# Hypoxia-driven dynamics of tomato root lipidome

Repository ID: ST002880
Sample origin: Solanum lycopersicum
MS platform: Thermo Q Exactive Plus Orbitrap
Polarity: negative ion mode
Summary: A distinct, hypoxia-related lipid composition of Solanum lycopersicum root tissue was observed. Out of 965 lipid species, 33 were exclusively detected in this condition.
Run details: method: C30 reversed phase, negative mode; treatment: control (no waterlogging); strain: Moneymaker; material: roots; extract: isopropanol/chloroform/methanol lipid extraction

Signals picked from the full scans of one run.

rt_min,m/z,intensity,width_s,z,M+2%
39.96,193.034,6.7e4,33,-,-
39.96,319.817,6.5e4,22,-,-
39.96,197.807,5.5e4,5,-,-
39.99,112.998,7.8e4,11,-,-
40.02,100.924,4.0e5,6,-,-
40.07,116.931,9.7e4,35,-,-
40.09,116.887,5.8e4,22,-,-
40.17,130.928,4.2e5,10,-,-
40.17,100.924,4.0e5,16,-,-
40.17,115.915,1.7e5,30,-,-
40.17,170.832,7.2e4,11,-,-
40.23,116.924,1.3e5,20,-,-
40.23,336.913,8.0e4,107,-,-
40.23,132.971,5.1e4,42,-,-
40.25,115.960,1.7e5,38,-,-
40.25,144.979,1.1e5,42,-,-
40.28,159.039,5.1e4,56,-,-
40.31,115.915,1.9e5,35,-,-
40.31,158.968,6.9e4,33,-,-
40.36,112.998,7.9e4,36,-,-
40.43,100.924,4.2e5,28,-,-
40.43,116.924,1.1e5,9,-,-
40.60,193.931,1.1e5,9,-,-
40.70,112.998,6.8e4,12,-,-
40.77,144.980,7.4e4,7,-,-
40.84,115.915,1.8e5,29,-,-
40.84,115.960,1.7e5,15,-,-
